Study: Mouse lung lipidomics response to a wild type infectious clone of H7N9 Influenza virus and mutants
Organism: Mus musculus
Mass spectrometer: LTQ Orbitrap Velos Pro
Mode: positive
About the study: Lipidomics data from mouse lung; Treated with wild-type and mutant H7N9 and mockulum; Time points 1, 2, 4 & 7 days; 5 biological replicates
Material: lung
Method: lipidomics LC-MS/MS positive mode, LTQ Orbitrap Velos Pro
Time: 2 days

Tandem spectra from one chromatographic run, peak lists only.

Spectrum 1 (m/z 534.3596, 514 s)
strong (>30%): 489.312 488.373
medium (5-30%): 433.252 432.257
weak (<5%): 489.947 487.425 431.260

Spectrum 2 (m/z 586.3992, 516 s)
strong (>30%): 487.360 568.411
medium (5-30%): 569.499 526.307 523.360 431.298 541.390 545.286 543.256 505.490 524.985 481.344 550.865
weak (<5%): 493.821

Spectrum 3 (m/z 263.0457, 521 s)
strong (>30%): 245.145
medium (5-30%): 151.121 165.014 189.177 204.986 246.054 147.080 167.120 161.112 201.182 207.059 203.206 123.061 221.009

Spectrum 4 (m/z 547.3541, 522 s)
strong (>30%): 177.030 165.030 515.189 133.086 149.036 376.172
medium (5-30%): 468.853 262.813 136.823 133.856 496.394 533.657 509.803 271.198

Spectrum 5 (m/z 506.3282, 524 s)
strong (>30%): 377.177 376.174 433.239
medium (5-30%): 489.306 432.237 320.110 375.170 321.115
weak (<5%): 157.014 113.060 165.174 457.900 252.922 99.043

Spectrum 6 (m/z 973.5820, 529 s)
strong (>30%): 487.237 375.104 431.186
medium (5-30%): 319.044
weak (<5%): 263.028 376.003 488.373 917.477 955.741 886.605 895.483

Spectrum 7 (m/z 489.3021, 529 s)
strong (>30%): 377.177 376.174
medium (5-30%): 320.111 321.114 433.239 375.173 319.108
weak (<5%): 156.983 125.999 263.042 281.956 366.698 303.880

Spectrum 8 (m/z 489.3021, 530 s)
strong (>30%): 433.284 432.330
medium (5-30%): 377.224 376.204
weak (<5%): 431.338 434.373 375.178

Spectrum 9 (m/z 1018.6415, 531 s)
strong (>30%): 532.340 531.437
medium (5-30%): 864.530 962.875 947.923 931.286 933.931 841.858 918.255 973.546 961.457 840.052 884.391 931.929

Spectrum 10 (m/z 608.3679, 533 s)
strong (>30%): 591.466 590.421 563.476 552.479 423.399
medium (5-30%): 510.519 548.455 547.351 565.805 503.354 550.358 229.230 531.586 573.011

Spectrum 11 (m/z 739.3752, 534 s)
strong (>30%): 554.478 641.765 721.510 694.266 545.312 704.463 531.381 683.294
medium (5-30%): 652.721 468.491 679.401 532.281 703.457 651.596

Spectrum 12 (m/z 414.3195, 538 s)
strong (>30%): 369.162 414.325 211.118 355.229
medium (5-30%): 193.134 217.237 145.011 397.313 351.282 396.311 235.268 337.281 85.085
weak (<5%): 253.236

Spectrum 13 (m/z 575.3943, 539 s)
strong (>30%): 488.355 530.491 557.410 432.327 487.418
medium (5-30%): 575.389 529.790 531.456 501.328 558.273 512.396 539.450 431.321 195.045

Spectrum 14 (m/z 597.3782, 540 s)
strong (>30%): 580.376 579.280 541.181 552.250 509.470 412.462 538.092 505.293 454.343 539.114
medium (5-30%): 534.561 556.480 355.126 346.978

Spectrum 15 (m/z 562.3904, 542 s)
strong (>30%): 487.238 517.231 544.274
medium (5-30%): 545.319 475.055 431.526 499.057 481.346 211.142 318.247 178.897 432.462
weak (<5%): 122.983 496.937

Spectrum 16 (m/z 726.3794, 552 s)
strong (>30%): 708.546 541.454 688.262 690.492 663.688 628.739 724.433 532.421 668.152
medium (5-30%): 468.841 666.474 681.403 669.983 509.454

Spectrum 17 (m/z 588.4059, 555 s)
strong (>30%): 543.277 570.348 525.411 529.128 571.581 532.314 489.338 490.402 531.302
medium (5-30%): 487.381 527.961 527.076 507.375 558.879

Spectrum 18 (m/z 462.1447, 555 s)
strong (>30%): 353.187 354.189 406.160 165.030 405.159
medium (5-30%): 297.124 359.028 341.021 144.022 167.813 150.031 430.129 109.957

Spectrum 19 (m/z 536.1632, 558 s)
strong (>30%): 299.060 281.050 149.044 415.035
medium (5-30%): 344.974 378.179 167.054 221.083 359.027 223.063 341.016 377.177 434.241 239.094

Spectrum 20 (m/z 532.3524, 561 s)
strong (>30%): 375.170 431.233
medium (5-30%): 487.295 532.353
weak (<5%): 319.108

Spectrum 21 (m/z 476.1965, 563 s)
strong (>30%): 459.253 369.090
medium (5-30%): 458.313 443.214 221.056 295.117 431.269
weak (<5%): 413.357 340.351 339.396 444.166 207.099 428.104 169.008

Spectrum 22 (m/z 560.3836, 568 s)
strong (>30%): 487.388 515.276 497.225 543.372 542.325 461.274
medium (5-30%): 388.415 237.795 431.226 355.317 471.359 504.321 467.437 493.777

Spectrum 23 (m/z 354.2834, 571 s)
strong (>30%): 103.053 175.053 337.220
medium (5-30%): 336.262 266.944 309.232
weak (<5%): 255.109 119.071 295.052 291.235

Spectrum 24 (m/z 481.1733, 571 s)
strong (>30%): 195.041 425.110
medium (5-30%): 313.118 165.030 181.025 369.049 369.181 112.999 283.107 175.015 227.045
weak (<5%): 189.030 245.094 257.056

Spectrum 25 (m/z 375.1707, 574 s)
strong (>30%): 319.108 375.171 263.046

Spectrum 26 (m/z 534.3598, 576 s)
strong (>30%): 377.177 433.239 376.174 489.302 432.237
medium (5-30%): 474.871 375.171 534.356 492.880
weak (<5%): 488.293 347.922 415.181 320.112 288.907

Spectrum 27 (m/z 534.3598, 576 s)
strong (>30%): 489.308 488.365
medium (5-30%): 433.252 432.270
weak (<5%): 489.932 487.393 431.344 461.285 377.156

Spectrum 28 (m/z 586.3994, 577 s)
strong (>30%): 487.280
medium (5-30%): 569.312 541.434 523.526 526.451 568.390 431.265 540.791 491.342
weak (<5%): 362.231 488.293 525.455 485.782 550.405

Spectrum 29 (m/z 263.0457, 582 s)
strong (>30%): 245.255
medium (5-30%): 220.995 219.021 189.168 217.068 149.104 235.260 135.114 246.044 203.119 139.001 244.107
weak (<5%): 165.061 221.943

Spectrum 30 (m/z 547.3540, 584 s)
strong (>30%): 106.050 133.086 375.169 292.236 405.308 262.983 420.744 166.094 516.263 309.363 493.526 461.414 98.136
medium (5-30%): 261.998

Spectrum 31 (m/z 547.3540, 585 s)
strong (>30%): 530.361 529.369 502.293
medium (5-30%): 487.332 362.268 515.242 442.290 488.341 471.103 489.351 501.286 432.291
weak (<5%): 538.118 511.567

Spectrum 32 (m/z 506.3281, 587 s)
strong (>30%): 461.219 433.239 377.176 489.301 376.173
medium (5-30%): 432.237 353.185
weak (<5%): 100.111 387.172 375.172 123.081 201.091 195.002 152.081

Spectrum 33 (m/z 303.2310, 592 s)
strong (>30%): 285.210
medium (5-30%): 267.149 201.057 257.248 243.177
weak (<5%): 286.278 187.130 233.110 203.082 183.060 167.005 175.188 189.145 241.170

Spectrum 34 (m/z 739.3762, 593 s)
strong (>30%): 641.619 679.559 721.248 554.441 631.381
medium (5-30%): 730.133 647.520 708.048 611.106 683.200 722.418 709.235 501.416 461.285

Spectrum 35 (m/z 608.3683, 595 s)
strong (>30%): 591.428 590.523 423.399 510.534 572.404 563.472
medium (5-30%): 545.335 548.598 579.314 519.365 549.364 534.551 589.878 550.336

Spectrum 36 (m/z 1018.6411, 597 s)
strong (>30%): 531.281 958.849 931.638 698.209 864.754 1001.236
medium (5-30%): 494.175 972.275 976.953 577.576 844.652 960.779 913.804 943.042

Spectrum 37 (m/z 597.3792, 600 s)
strong (>30%): 579.323 541.295 534.547
medium (5-30%): 552.331 580.458 524.314 454.289 561.387 537.857 465.296 521.078 506.192 540.265 482.995

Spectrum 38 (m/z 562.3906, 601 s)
strong (>30%): 517.325 544.419 487.373
medium (5-30%): 545.477 431.292 475.333 499.159 470.232 520.354 504.187 432.134 500.287 527.609 515.472

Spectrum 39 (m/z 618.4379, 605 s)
strong (>30%): 573.358 560.391
medium (5-30%): 600.364 601.304 131.988 583.109 546.414 574.033 545.368 519.431 555.410 558.404 418.814 359.135

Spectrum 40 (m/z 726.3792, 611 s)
strong (>30%): 708.369 628.491 541.502 724.522 564.474 664.545 532.193 690.668 585.818 639.388
medium (5-30%): 361.133 545.995 621.199 666.261

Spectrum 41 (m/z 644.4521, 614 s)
strong (>30%): 627.539 599.387 586.344 487.213 626.521
medium (5-30%): 609.425 584.302 464.398 581.505 459.359 557.417 350.205 465.284 341.409

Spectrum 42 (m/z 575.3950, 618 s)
strong (>30%): 530.464 488.418 557.410
medium (5-30%): 517.425 487.399 558.373 501.653 515.468 404.303 533.465 529.431 512.301 539.990 490.302

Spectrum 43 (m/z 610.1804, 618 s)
strong (>30%): 355.068 285.008
medium (5-30%): 221.083 299.060 149.044 281.050 239.094 400.982 425.324 415.035 418.993 344.974
weak (<5%): 266.998 167.055

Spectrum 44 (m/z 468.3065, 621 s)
strong (>30%): 184.035 450.343
medium (5-30%): 451.388 423.380
weak (<5%): 405.358

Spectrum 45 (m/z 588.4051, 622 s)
strong (>30%): 543.279 488.217 530.894 487.364 525.447 571.414 570.374 532.285 489.315 507.417 528.451
medium (5-30%): 560.212 490.409 527.270

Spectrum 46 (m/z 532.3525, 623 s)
strong (>30%): 375.170 431.233
medium (5-30%): 487.295 532.352
weak (<5%): 319.107

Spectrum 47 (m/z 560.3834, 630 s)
strong (>30%): 487.366 375.205 542.446
medium (5-30%): 515.464 509.916 543.388 431.380 514.557 441.789 462.561 437.407 500.549 476.215 209.179

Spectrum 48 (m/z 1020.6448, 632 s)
strong (>30%): 1002.850 533.365
medium (5-30%): 899.513 957.433 915.195 421.381 833.549 942.594 554.479 778.962 941.539 932.224 772.533 742.519

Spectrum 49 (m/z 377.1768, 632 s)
strong (>30%): 321.114 265.051 264.049 320.111 377.177
medium (5-30%): 263.045
weak (<5%): 319.109 117.009

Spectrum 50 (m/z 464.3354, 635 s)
strong (>30%): 447.191 408.184
medium (5-30%): 446.290 419.365 243.253 409.069 433.283 387.270
weak (<5%): 298.209 297.120 401.240 145.097 121.135 285.240

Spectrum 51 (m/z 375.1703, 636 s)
strong (>30%): 319.108 375.171 263.046

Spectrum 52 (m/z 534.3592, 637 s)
strong (>30%): 433.239 377.176 376.173 432.237 489.302
medium (5-30%): 474.870 375.169 488.297 431.231 492.887
weak (<5%): 415.853 108.991 347.681

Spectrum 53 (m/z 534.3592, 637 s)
strong (>30%): 489.346 488.371
medium (5-30%): 433.257 432.289
weak (<5%): 487.458 431.266 377.148

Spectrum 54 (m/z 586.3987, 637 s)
strong (>30%): 487.294 569.495
medium (5-30%): 568.428 526.287 545.301 431.333 523.343 435.178 469.329 467.371 542.069 482.282
weak (<5%): 552.125 201.191

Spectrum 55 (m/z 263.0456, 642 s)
strong (>30%): 245.197
medium (5-30%): 246.126 219.085 203.964 163.128 191.214 217.203 207.073 151.184 149.064 161.119 203.191 220.199 177.192

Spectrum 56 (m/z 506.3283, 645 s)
strong (>30%): 433.239 489.301 377.177 376.174
medium (5-30%): 432.235 375.172 184.071
weak (<5%): 113.058 489.030 139.115 101.059 244.997 485.743 420.088

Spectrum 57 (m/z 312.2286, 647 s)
strong (>30%): 98.984
medium (5-30%): 284.295 155.045 238.177 122.834 186.108

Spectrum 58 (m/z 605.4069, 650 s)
strong (>30%): 547.391
medium (5-30%): 546.410 361.296 587.542 560.330 265.184
weak (<5%): 542.377 267.329 505.366 588.492 531.623 545.322 548.433 475.405

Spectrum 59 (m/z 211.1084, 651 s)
strong (>30%): 193.106 165.185
medium (5-30%): 175.127 155.052 183.152 147.109 151.122 99.127 149.075 139.099 123.066
weak (<5%): 137.078 153.093 170.005

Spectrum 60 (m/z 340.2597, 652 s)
strong (>30%): 322.220 295.279 323.267
medium (5-30%): 284.101 304.291 265.258 277.288 296.230 282.189 253.299 136.125 305.321 252.275 266.325

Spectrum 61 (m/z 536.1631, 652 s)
strong (>30%): 299.060 281.050 149.044 344.975
medium (5-30%): 415.035 167.055 359.027 221.083 223.062 326.964 341.017 225.042 239.094
weak (<5%): 147.065

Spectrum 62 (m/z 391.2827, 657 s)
strong (>30%): 149.006 279.184 113.083
medium (5-30%): 261.113 166.978 373.173
weak (<5%): 260.097 374.265 346.225 335.255 331.178

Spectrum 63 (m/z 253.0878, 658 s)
strong (>30%): 235.147 210.885
medium (5-30%): 195.090 207.248 217.169 225.223 59.081 193.155 197.112 151.071
weak (<5%): 209.005 177.003 179.113 169.042

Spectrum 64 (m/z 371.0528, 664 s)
strong (>30%): 355.092
medium (5-30%): 259.098 329.103 353.150 241.141 311.191 147.052
weak (<5%): 129.071 268.231 194.958 354.210 283.104 352.328 326.222

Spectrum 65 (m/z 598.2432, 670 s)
strong (>30%): 449.127 494.175
medium (5-30%): 553.290 580.248 497.187
weak (<5%): 552.619 581.425 535.498 542.261 413.262 393.077 538.076 522.103 540.402

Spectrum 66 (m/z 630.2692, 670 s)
strong (>30%): 425.111 481.173 195.041
medium (5-30%): 369.181 369.049 313.118 165.030
weak (<5%): 181.025 431.213 95.085 283.107 93.070 113.000 175.015

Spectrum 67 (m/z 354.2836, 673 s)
strong (>30%): 103.067 175.024
medium (5-30%): 337.226 336.411 266.979 309.197
weak (<5%): 335.236 291.171 175.879 119.060 294.147

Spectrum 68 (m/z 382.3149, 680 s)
strong (>30%): 103.062 175.045 337.323
medium (5-30%): 364.283 365.283 347.359 319.319
weak (<5%): 322.194 352.204 324.091 283.295 293.250 196.101 346.331

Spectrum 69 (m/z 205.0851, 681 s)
strong (>30%): 163.954 187.230 163.063 149.003 146.914
medium (5-30%): 188.214 161.188 109.065 121.056 172.141 146.107
weak (<5%): 164.961 169.201 113.068

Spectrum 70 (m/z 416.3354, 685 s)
strong (>30%): 357.235 339.226 144.964
medium (5-30%): 237.203 371.108 255.200 219.194 353.237 283.307 398.280 241.195 358.118 399.337 269.132

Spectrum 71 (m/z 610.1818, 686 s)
strong (>30%): 355.068 285.008
medium (5-30%): 221.083 299.060 149.044 281.050 239.094 400.983 415.035 425.324 418.994
weak (<5%): 344.975 266.997 167.055

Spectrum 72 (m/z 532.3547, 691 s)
strong (>30%): 375.171 431.233
medium (5-30%): 487.295 532.353
weak (<5%): 319.109

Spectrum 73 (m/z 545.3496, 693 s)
strong (>30%): 527.452 500.249 482.309 485.147 499.410 528.472 545.348
medium (5-30%): 464.343 481.392 456.706 433.512 390.445 227.171 240.106

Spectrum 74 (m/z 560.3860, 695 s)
strong (>30%): 515.346 543.454 542.326
medium (5-30%): 497.210 403.317 321.256 459.388 525.334 479.418 221.793 502.338 424.257
weak (<5%): 514.194 487.275

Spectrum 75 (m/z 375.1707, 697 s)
strong (>30%): 319.108 375.171 263.046

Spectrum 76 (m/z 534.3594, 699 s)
strong (>30%): 433.239 489.302 377.177 432.236 376.174
medium (5-30%): 534.358 474.868 492.880 375.169 195.002 488.301 415.853 347.922 322.911

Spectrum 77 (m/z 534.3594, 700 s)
strong (>30%): 489.275
medium (5-30%): 488.317 433.249 432.257
weak (<5%): 489.965 487.583 431.333 516.331

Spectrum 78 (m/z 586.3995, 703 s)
strong (>30%): 487.338 569.434
medium (5-30%): 568.249 431.244 505.422 523.411 526.374 541.402 545.233 550.360 488.206 441.403
weak (<5%): 504.793 326.274

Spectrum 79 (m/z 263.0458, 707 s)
strong (>30%): 245.245 207.075
medium (5-30%): 205.033 235.193 221.862 109.065 175.204 203.191 177.206 113.088 167.187 189.109 221.121 217.225

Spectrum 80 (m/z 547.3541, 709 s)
strong (>30%): 177.030 375.171
medium (5-30%): 376.174 360.709 163.015 389.079 314.930 468.548 227.141 98.935 156.004 211.041

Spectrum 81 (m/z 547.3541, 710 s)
strong (>30%): 530.409 529.391 487.367 502.333 488.343
medium (5-30%): 538.376 491.193 176.938 362.431 501.677 528.473 515.428
weak (<5%): 353.257 469.263

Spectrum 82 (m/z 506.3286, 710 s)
strong (>30%): 433.239 377.177 376.174 489.301
medium (5-30%): 432.237 375.183 424.735 299.052 485.059 388.812 184.072 131.033 217.999 437.911

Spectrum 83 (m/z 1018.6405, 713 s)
strong (>30%): 532.334 531.262
medium (5-30%): 962.915 534.253 488.294 586.550
weak (<5%): 434.471 903.630 960.747 746.555 937.065 1000.920 518.383 432.273

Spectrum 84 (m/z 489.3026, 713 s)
strong (>30%): 377.177 376.173
medium (5-30%): 321.114 320.112 433.239 375.174 319.109
weak (<5%): 416.189 424.490 214.006 431.224 94.971 306.684 197.865

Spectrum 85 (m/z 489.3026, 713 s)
strong (>30%): 433.210 432.258
medium (5-30%): 377.136 376.152
weak (<5%): 433.977 431.242 375.127

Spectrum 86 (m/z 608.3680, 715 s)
strong (>30%): 591.405 608.372 590.466 433.824 548.306 549.308 552.333
medium (5-30%): 558.187 423.389 511.586 563.192 553.313 510.524 567.396

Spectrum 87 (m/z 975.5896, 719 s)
strong (>30%): 488.303 487.249 489.248 376.159 432.191 375.133 431.232
medium (5-30%): 319.102 433.230 377.197
weak (<5%): 320.105 919.501 264.039 957.508

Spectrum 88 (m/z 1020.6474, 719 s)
strong (>30%): 1002.483 533.507 827.340 991.374 279.078 534.278 961.190 926.164 699.289 942.595 929.369 838.527 954.284
medium (5-30%): 992.881

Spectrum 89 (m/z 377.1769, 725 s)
strong (>30%): 321.114 377.177 320.111 265.051 264.049
medium (5-30%): 263.046 117.010
weak (<5%): 319.107 147.020 321.026 165.031 175.015

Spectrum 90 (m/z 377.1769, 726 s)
strong (>30%): 321.094 320.104
medium (5-30%): 359.246
weak (<5%): 319.141 322.111 264.117 265.099 360.244 247.254 195.106 314.174 317.231 332.077 149.162

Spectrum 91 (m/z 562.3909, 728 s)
strong (>30%): 517.384 544.452 487.149 499.351 545.453 431.365 520.336
medium (5-30%): 530.243 502.669 457.112 481.294 506.286 475.280 489.516
